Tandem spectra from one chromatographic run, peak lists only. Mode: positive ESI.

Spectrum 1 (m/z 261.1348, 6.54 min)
mass = { 159.010, 135.003, 127.079, 194.129, 221.146 };
height = { 100, 55, 41, 39, 39 };

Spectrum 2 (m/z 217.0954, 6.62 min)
mass = { 192.641, 166.055, 193.004, 215.554 };
height = { 100, 94, 65, 45 };

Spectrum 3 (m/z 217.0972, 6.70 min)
mass = { 176.979, 148.074, 148.989, 153.076, 80.945, 153.979 };
height = { 100, 97, 78, 72, 64, 58 };

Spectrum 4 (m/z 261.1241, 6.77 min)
mass = { 215.021, 202.015, 205.145, 128.988 };
height = { 100, 69, 51, 46 };

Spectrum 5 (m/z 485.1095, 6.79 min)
mass = { 485.113, 483.324, 226.067, 284.967, 204.008, 307.751, 291.082, 313.271, 392.269, 482.362 };
height = { 100, 13, 8, 8, 7, 7, 6, 6, 6, 6 };

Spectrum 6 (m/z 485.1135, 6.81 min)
mass = { 485.112, 218.931, 298.075, 299.104, 407.149, 429.371, 315.952, 367.201, 193.087, 239.245 };
height = { 100, 9, 7, 7, 6, 6, 6, 6, 5, 5 };

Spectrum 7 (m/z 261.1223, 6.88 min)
mass = { 219.119, 245.958, 203.032, 175.075, 201.165, 236.978, 128.987 };
height = { 100, 93, 85, 82, 82, 70, 67 };

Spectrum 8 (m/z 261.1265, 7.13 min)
mass = { 251.096, 201.091, 150.113, 178.166, 221.047, 112.990 };
height = { 100, 67, 50, 50, 50, 44 };

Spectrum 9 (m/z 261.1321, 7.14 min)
mass = { 261.131, 156.944, 239.085, 158.011, 80.948, 205.115 };
height = { 100, 11, 5, 5, 5, 5 };

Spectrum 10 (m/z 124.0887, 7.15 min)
mass = { 124.087, 79.032 };
height = { 100, 8 };

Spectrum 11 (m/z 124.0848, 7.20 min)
mass = { 124.087, 99.946 };
height = { 100, 7 };

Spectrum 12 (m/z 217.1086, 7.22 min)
mass = { 217.105, 176.949, 177.004, 121.101, 174.993, 88.076 };
height = { 100, 8, 7, 6, 6, 5 };

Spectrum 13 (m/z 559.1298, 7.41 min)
mass = { 559.129, 373.103, 282.275, 356.066, 281.295, 343.019, 404.083, 406.285, 429.324, 227.137 };
height = { 100, 12, 10, 10, 9, 9, 8, 8, 8, 7 };

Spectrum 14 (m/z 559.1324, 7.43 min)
mass = { 559.133, 223.067, 373.102, 301.069, 299.081, 358.065, 375.103, 356.072, 372.107, 228.038 };
height = { 100, 11, 11, 9, 5, 4, 4, 4, 4, 3 };

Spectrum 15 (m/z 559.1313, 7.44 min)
mass = { 559.132, 373.096, 300.065, 372.100, 80.947, 227.043, 225.080, 281.302, 373.128, 286.005 };
height = { 100, 9, 8, 7, 6, 6, 5, 5, 5, 5 };

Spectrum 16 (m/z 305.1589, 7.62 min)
mass = { 305.157, 218.121, 85.105, 212.142, 168.997, 245.012, 264.986, 201.961 };
height = { 100, 12, 10, 8, 7, 7, 6, 5 };

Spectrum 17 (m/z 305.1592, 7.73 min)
mass = { 305.155, 205.079, 135.002, 303.183 };
height = { 100, 8, 6, 5 };

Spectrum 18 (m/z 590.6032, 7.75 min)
mass = { 590.601, 310.314, 587.402, 588.410, 282.306, 309.316, 543.913, 476.187, 377.238, 475.266 };
height = { 100, 26, 22, 17, 12, 9, 9, 8, 8, 8 };

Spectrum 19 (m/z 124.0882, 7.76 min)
mass = { 124.088, 83.060 };
height = { 100, 19 };

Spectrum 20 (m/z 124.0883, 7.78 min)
mass = { 124.085, 112.952 };
height = { 100, 5 };

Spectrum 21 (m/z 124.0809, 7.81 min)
mass = { 107.061, 115.966, 83.058, 108.068 };
height = { 100, 63, 55, 45 };

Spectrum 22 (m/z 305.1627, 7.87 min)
mass = { 111.047, 176.063, 283.010, 167.996, 303.157, 130.050 };
height = { 100, 92, 82, 68, 68, 50 };

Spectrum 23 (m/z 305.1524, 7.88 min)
mass = { 202.874, 165.900, 117.049, 123.078, 139.150, 193.017, 122.108 };
height = { 100, 86, 66, 66, 66, 66, 55 };

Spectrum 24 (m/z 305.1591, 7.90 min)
mass = { 305.157, 303.144, 245.069, 302.161, 249.138, 286.189, 189.001 };
height = { 100, 14, 7, 5, 5, 5, 4 };

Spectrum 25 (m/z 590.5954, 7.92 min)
mass = { 590.603, 587.397, 281.299, 282.287, 309.325, 411.365, 310.308, 260.711, 175.062, 334.976 };
height = { 100, 32, 29, 21, 15, 14, 12, 10, 9, 9 };

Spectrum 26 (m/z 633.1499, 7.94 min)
mass = { 633.152, 631.354, 631.420, 357.065, 372.119, 91.059, 225.044, 144.072, 175.131, 631.266 };
height = { 100, 36, 14, 12, 11, 10, 10, 6, 6, 6 };

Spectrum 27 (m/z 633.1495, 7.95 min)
mass = { 633.151, 631.363, 372.100, 224.066, 357.069, 374.102, 356.078, 373.099, 285.013, 301.063 };
height = { 100, 6, 5, 5, 4, 4, 3, 3, 3, 3 };

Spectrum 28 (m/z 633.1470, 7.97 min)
mass = { 633.151, 631.357, 631.412, 373.097, 372.106, 357.073, 355.065, 432.085, 356.069, 446.129 };
height = { 100, 19, 12, 8, 7, 7, 5, 5, 5, 5 };

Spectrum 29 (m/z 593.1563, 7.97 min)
mass = { 590.598, 591.588, 281.295, 309.326, 355.072, 310.315, 591.393, 591.463, 312.318, 591.236 };
height = { 100, 38, 20, 14, 13, 12, 11, 11, 11, 9 };

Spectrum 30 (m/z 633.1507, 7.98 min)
mass = { 633.152, 631.351, 373.104, 357.061, 356.073, 223.065, 371.099, 283.050, 372.099, 446.125 };
height = { 100, 34, 15, 11, 7, 6, 4, 4, 4, 4 };

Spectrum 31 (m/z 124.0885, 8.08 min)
mass = { 124.087, 84.949, 115.961, 119.954 };
height = { 100, 6, 6, 5 };

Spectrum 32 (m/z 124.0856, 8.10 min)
mass = { 124.087, 123.089, 123.106 };
height = { 100, 11, 5 };

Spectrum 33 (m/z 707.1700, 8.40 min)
mass = { 707.169, 356.069, 223.072, 372.103, 299.065, 226.044, 227.049, 705.510, 371.108, 355.066 };
height = { 100, 11, 9, 9, 8, 8, 7, 7, 6, 6 };

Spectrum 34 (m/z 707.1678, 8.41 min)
mass = { 707.171, 373.102, 704.672, 447.111, 355.074, 297.080, 115.076, 361.036, 356.072, 430.090 };
height = { 100, 13, 8, 7, 5, 5, 4, 4, 4, 4 };

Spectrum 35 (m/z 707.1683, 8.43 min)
mass = { 707.168, 224.066, 704.606, 374.114, 357.073, 359.067, 326.976, 373.103, 371.105, 644.002 };
height = { 100, 9, 6, 6, 6, 5, 5, 5, 5, 4 };

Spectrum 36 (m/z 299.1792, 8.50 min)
mass = { 299.180, 256.934, 108.066, 260.840, 199.096, 283.170, 195.099, 257.172 };
height = { 100, 10, 9, 8, 7, 7, 7, 7 };

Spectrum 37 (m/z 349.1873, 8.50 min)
mass = { 349.187, 90.981, 209.138, 331.202, 347.184, 131.044, 151.094, 347.144, 83.052, 190.903 };
height = { 100, 8, 8, 7, 7, 7, 6, 6, 6, 4 };

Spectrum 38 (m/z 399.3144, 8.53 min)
mass = { 399.309, 387.012, 133.974, 231.138, 386.940, 369.194, 375.958, 239.946, 246.925, 80.947 };
height = { 100, 12, 10, 9, 8, 8, 7, 7, 7, 7 };

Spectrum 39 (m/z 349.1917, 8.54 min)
mass = { 98.987, 347.178, 184.884 };
height = { 100, 76, 72 };

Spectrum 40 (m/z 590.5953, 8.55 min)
mass = { 590.598, 310.317, 281.298, 309.328, 587.553, 173.078, 409.791, 283.296, 587.417, 588.551 };
height = { 100, 28, 26, 22, 22, 12, 12, 11, 11, 11 };

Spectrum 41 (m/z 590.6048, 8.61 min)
mass = { 590.598, 281.297, 310.315, 309.332, 587.558, 588.551, 108.083, 487.985, 588.406, 282.288 };
height = { 100, 46, 31, 27, 18, 16, 13, 11, 11, 11 };

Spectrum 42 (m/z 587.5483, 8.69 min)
mass = { 587.554, 310.316, 282.280, 281.294, 455.993, 476.014, 502.703, 311.321, 327.132, 437.217 };
height = { 100, 27, 23, 18, 15, 12, 11, 10, 10, 10 };

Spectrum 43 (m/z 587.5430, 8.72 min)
mass = { 587.549, 281.295, 252.930, 290.218, 248.054, 254.827, 281.317, 565.029, 108.086, 310.308 };
height = { 100, 18, 12, 11, 10, 10, 10, 10, 9, 9 };

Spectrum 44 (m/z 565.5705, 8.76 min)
mass = { 565.567, 310.312, 282.279, 283.284, 299.303, 309.321, 311.315, 327.339, 281.298, 284.285 };
height = { 100, 44, 40, 14, 12, 11, 10, 9, 7, 4 };

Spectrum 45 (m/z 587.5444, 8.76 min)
mass = { 587.548, 281.291, 558.021, 309.324, 310.319, 253.112, 282.296, 248.859, 148.983, 214.159 };
height = { 100, 26, 18, 18, 18, 12, 12, 11, 8, 8 };

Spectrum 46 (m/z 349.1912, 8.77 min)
mass = { 347.185, 335.104, 333.152, 347.029, 131.003, 80.947, 135.081, 221.112, 347.133, 291.142 };
height = { 100, 47, 37, 37, 33, 32, 30, 30, 30, 28 };

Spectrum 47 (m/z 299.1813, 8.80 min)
mass = { 299.182, 203.108, 283.173, 143.112, 260.894, 221.159, 161.103, 186.090, 123.116, 238.124 };
height = { 100, 10, 10, 7, 7, 6, 6, 6, 5, 5 };

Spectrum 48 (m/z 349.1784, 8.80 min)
mass = { 347.155, 204.154, 129.055, 218.138 };
height = { 100, 96, 70, 63 };

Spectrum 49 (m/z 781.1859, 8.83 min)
mass = { 781.189, 175.136, 117.091, 195.151, 87.040, 166.131, 447.119, 778.857, 299.057, 371.105 };
height = { 100, 11, 10, 10, 9, 9, 8, 8, 8, 8 };

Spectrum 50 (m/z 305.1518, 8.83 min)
mass = { 148.986, 234.900, 162.981, 162.063, 275.873 };
height = { 100, 72, 69, 62, 53 };

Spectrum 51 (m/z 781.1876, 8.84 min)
mass = { 781.190, 223.062, 446.120, 447.129, 372.109, 291.219, 117.090, 176.144, 374.099, 443.090 };
height = { 100, 19, 14, 14, 13, 12, 12, 10, 9, 9 };

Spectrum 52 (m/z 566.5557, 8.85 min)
mass = { 282.278, 310.313, 327.341, 309.329, 281.298, 311.306, 283.286, 310.348, 300.309, 299.306 };
height = { 100, 75, 32, 25, 24, 19, 19, 14, 11, 6 };

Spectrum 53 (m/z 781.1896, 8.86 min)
mass = { 781.193, 233.171, 383.267, 186.124, 357.067, 244.166, 371.104, 251.172, 224.171, 612.450 };
height = { 100, 17, 17, 17, 15, 15, 14, 14, 13, 13 };

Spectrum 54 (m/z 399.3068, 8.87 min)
mass = { 358.201, 190.901, 306.984, 305.256, 382.391, 224.998, 227.929, 397.339, 76.932, 215.084 };
height = { 100, 97, 97, 81, 77, 68, 68, 68, 65, 61 };

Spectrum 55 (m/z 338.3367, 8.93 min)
mass = { 221.154, 125.098, 215.095, 293.975, 181.154, 230.932, 279.234, 80.945, 125.133, 255.963 };
height = { 100, 97, 91, 91, 88, 88, 84, 81, 81, 78 };

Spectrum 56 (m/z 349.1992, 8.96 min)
mass = { 89.060, 151.103, 347.204, 159.058, 83.022, 331.185, 162.057, 229.065, 333.138, 347.128 };
height = { 100, 87, 58, 55, 53, 53, 47, 47, 47, 42 };

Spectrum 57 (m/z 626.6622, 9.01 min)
mass = { 623.031, 624.034, 541.014, 245.935, 559.020, 477.995, 243.938, 269.939, 413.977, 254.921 };
height = { 100, 40, 11, 7, 5, 5, 4, 4, 4, 4 };

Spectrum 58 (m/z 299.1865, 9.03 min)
mass = { 299.183, 282.288, 284.071, 253.181, 275.926, 211.156, 200.148 };
height = { 100, 8, 8, 7, 6, 6, 5 };

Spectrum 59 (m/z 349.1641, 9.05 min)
mass = { 347.176, 315.200, 312.904, 231.140, 332.229, 197.114, 200.079, 346.253, 123.043 };
height = { 100, 85, 74, 56, 54, 49, 49, 49, 41 };

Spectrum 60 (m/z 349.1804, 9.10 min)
mass = { 349.185, 111.067, 135.001, 201.116, 347.169, 347.210, 207.023 };
height = { 100, 6, 6, 5, 5, 5, 3 };

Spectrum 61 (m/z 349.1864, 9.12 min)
mass = { 349.187, 174.069, 233.155, 129.130, 315.191, 109.065 };
height = { 100, 8, 7, 6, 6, 5 };

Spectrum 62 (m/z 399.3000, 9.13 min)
mass = { 117.960, 397.291, 231.137, 373.952, 232.073, 368.012, 294.111, 347.999, 303.192, 115.963 };
height = { 100, 79, 62, 62, 60, 57, 55, 53, 51, 45 };

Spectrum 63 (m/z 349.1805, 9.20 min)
mass = { 349.183, 347.165, 150.106, 171.973, 269.117, 347.226, 167.124, 183.016, 306.095, 231.056 };
height = { 100, 15, 3, 3, 3, 3, 3, 3, 3, 2 };

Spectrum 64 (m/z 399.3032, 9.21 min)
mass = { 397.223, 397.298, 212.926, 80.948, 397.349, 295.122, 335.233, 341.161, 110.883, 212.113 };
height = { 100, 87, 73, 50, 48, 44, 40, 38, 37, 35 };

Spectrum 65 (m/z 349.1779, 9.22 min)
mass = { 280.003, 81.069, 221.253, 85.103, 151.097, 175.075, 89.060, 219.914, 205.118, 220.963 };
height = { 100, 89, 87, 76, 76, 73, 59, 54, 49, 49 };

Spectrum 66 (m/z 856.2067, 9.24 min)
mass = { 851.920, 856.201, 852.240, 190.903, 852.590, 117.094, 852.943, 214.136, 283.057, 854.615 };
height = { 100, 65, 45, 34, 28, 24, 24, 23, 23, 23 };

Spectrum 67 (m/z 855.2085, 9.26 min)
mass = { 855.202, 851.913, 851.590, 852.254, 852.913, 99.085, 765.734, 117.089, 373.114, 853.268 };
height = { 100, 49, 37, 33, 27, 18, 16, 16, 15, 15 };

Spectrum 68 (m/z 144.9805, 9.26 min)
mass = { 121.964, 144.983, 131.958, 128.107, 139.978, 122.967, 133.961 };
height = { 100, 41, 26, 8, 7, 6, 6 };

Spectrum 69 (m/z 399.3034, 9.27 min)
mass = { 399.308, 378.011, 368.992, 144.995, 197.081, 257.213, 233.024, 182.091, 191.899, 131.084 };
height = { 100, 10, 9, 8, 8, 8, 7, 6, 6, 5 };

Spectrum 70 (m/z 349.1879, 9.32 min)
mass = { 349.185, 347.167, 166.095, 226.879, 176.117, 181.083, 282.283, 347.201, 232.080, 311.229 };
height = { 100, 6, 5, 5, 5, 4, 4, 4, 3, 3 };

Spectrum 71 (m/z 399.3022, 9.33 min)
mass = { 399.307, 377.004, 151.064, 377.999, 236.168, 339.042, 359.987, 197.090, 115.971, 116.967 };
height = { 100, 10, 9, 8, 7, 7, 7, 7, 7, 7 };

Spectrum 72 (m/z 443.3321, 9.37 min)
mass = { 443.337, 165.088, 279.153, 441.216, 113.061, 237.113, 251.132, 101.060, 199.889, 403.930 };
height = { 100, 9, 9, 8, 8, 8, 8, 8, 8, 8 };

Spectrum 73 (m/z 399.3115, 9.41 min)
mass = { 399.310, 378.006, 368.005, 397.294, 358.002, 157.081, 388.007, 160.127, 184.882, 181.123 };
height = { 100, 29, 18, 15, 9, 8, 7, 7, 7, 7 };

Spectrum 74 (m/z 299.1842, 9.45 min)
mass = { 299.182, 159.079, 95.081, 211.133, 267.999, 171.060, 283.140, 141.088, 201.166, 253.132 };
height = { 100, 9, 9, 8, 8, 7, 7, 7, 6, 6 };

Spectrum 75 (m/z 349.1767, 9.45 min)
mass = { 347.176, 167.030, 304.031, 159.047, 308.908, 345.969, 185.110, 256.010 };
height = { 100, 30, 28, 25, 25, 24, 22, 20 };

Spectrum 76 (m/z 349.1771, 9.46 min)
mass = { 347.170, 347.261, 198.963, 201.050, 324.077, 303.146, 116.966, 251.124 };
height = { 100, 79, 74, 64, 60, 51, 45, 40 };

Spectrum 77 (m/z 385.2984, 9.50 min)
mass = { 385.294, 383.279, 383.248, 383.205, 383.322, 219.014, 119.020, 338.327, 123.053, 368.401 };
height = { 100, 44, 19, 18, 16, 11, 10, 10, 9, 9 };

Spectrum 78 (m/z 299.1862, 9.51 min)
mass = { 241.146, 177.110, 124.087, 169.123, 297.155, 153.040, 249.910, 252.239, 256.141, 101.059 };
height = { 100, 93, 85, 61, 59, 56, 56, 56, 54, 39 };

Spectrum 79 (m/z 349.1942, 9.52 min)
mass = { 347.182, 261.111, 219.063, 249.253, 347.091, 243.176, 256.071, 289.130, 251.160, 151.090 };
height = { 100, 60, 52, 46, 46, 42, 42, 42, 40, 37 };

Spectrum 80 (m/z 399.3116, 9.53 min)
mass = { 399.308, 132.991, 236.253, 397.302, 359.132, 184.959, 194.063, 247.935, 161.129, 354.897 };
height = { 100, 10, 10, 10, 9, 9, 9, 8, 8, 8 };

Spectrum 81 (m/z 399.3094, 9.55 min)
mass = { 399.308, 397.289, 397.331, 211.096, 284.817, 378.005, 133.976, 197.086, 268.929, 375.876 };
height = { 100, 19, 14, 11, 10, 10, 10, 9, 9, 9 };

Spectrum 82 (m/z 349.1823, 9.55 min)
mass = { 349.183, 347.174, 347.359, 151.092, 244.842, 279.062 };
height = { 100, 5, 5, 4, 3, 3 };

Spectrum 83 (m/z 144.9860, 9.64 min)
mass = { 121.966, 131.960, 123.964, 103.956, 133.963, 85.047, 122.970 };
height = { 100, 19, 7, 7, 5, 4, 3 };

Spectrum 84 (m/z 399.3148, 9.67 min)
mass = { 377.993, 397.285, 117.961, 167.941, 126.953, 393.985, 184.899, 247.935, 253.033, 376.152 };
height = { 100, 91, 72, 55, 51, 49, 39, 39, 39, 39 };

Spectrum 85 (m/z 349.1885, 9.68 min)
mass = { 349.184, 347.190, 89.061, 112.036, 177.044, 332.196, 153.116, 171.990, 190.913, 346.327 };
height = { 100, 10, 5, 5, 5, 5, 5, 4, 4, 3 };

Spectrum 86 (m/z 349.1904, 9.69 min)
mass = { 349.186, 347.188, 110.108, 331.411, 333.208, 292.121, 245.997, 163.012, 151.098 };
height = { 100, 13, 6, 6, 6, 4, 4, 4, 3 };

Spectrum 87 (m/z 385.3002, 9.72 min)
mass = { 385.295, 383.313, 383.281, 147.951, 220.980, 338.345, 338.379, 326.160, 173.078 };
height = { 100, 15, 14, 6, 6, 6, 6, 5, 4 };

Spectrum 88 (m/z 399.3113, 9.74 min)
mass = { 399.308, 378.001, 117.961, 397.301, 368.000, 286.940, 126.972, 115.961, 265.935, 332.012 };
height = { 100, 11, 10, 9, 8, 6, 6, 6, 5, 5 };

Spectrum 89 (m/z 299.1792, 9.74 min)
mass = { 253.174, 134.978, 171.989, 187.033, 231.061, 254.047, 94.065, 242.837, 217.025, 233.227 };
height = { 100, 97, 97, 94, 94, 81, 65, 65, 61, 61 };

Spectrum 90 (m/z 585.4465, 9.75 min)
mass = { 585.449, 331.951, 248.867, 173.083, 111.044, 415.195, 250.856, 531.474, 583.427, 245.084 };
height = { 100, 14, 13, 13, 12, 12, 11, 10, 10, 10 };

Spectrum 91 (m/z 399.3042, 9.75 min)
mass = { 399.307, 397.292, 378.000, 247.932, 379.242, 115.962, 260.088, 209.154, 368.733, 387.011 };
height = { 100, 14, 10, 8, 7, 7, 7, 6, 6, 6 };

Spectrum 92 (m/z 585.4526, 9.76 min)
mass = { 585.453, 282.278, 191.023, 483.285, 208.907, 367.151, 265.109, 112.995, 212.093, 310.994 };
height = { 100, 7, 5, 5, 4, 4, 4, 4, 4, 4 };

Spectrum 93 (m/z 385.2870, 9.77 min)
mass = { 383.284, 304.082, 325.149, 311.143, 218.969, 328.264, 82.944, 171.153, 237.108, 280.915 };
height = { 100, 26, 20, 19, 18, 18, 16, 14, 14, 14 };

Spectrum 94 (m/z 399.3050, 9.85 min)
mass = { 190.903, 368.005, 378.003, 344.186, 116.972, 173.088, 348.000, 204.973, 211.078, 368.994 };
height = { 100, 88, 73, 65, 55, 53, 53, 51, 51, 51 };

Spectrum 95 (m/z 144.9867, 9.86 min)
mass = { 121.966, 131.961, 123.962 };
height = { 100, 13, 11 };

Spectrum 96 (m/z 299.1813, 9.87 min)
mass = { 299.181, 169.089, 79.055, 123.072, 230.184, 253.175, 279.222, 143.923, 257.110, 181.106 };
height = { 100, 11, 11, 10, 9, 9, 7, 7, 7, 6 };

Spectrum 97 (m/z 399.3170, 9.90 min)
mass = { 304.820, 229.911, 247.927, 233.073, 253.063, 397.297, 190.905, 391.008, 359.990, 245.942 };
height = { 100, 86, 74, 71, 71, 71, 69, 69, 66, 60 };

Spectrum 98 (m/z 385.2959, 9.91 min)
mass = { 385.291, 383.282, 294.052, 360.281, 383.253, 123.037, 216.978, 296.148, 299.941, 98.066 };
height = { 100, 22, 12, 9, 8, 8, 8, 7, 7, 6 };

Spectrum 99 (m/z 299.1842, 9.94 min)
mass = { 299.181, 284.068, 100.074, 293.063, 254.203, 133.084, 297.231, 259.903, 283.175, 174.127 };
height = { 100, 11, 9, 9, 7, 6, 6, 6, 6, 6 };

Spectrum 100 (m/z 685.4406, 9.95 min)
mass = { 685.435, 429.789, 290.150, 493.342, 682.214, 333.050, 634.414, 175.132, 253.098, 489.834 };
height = { 100, 10, 6, 6, 6, 5, 5, 5, 5, 5 };

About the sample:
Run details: blank or medium control
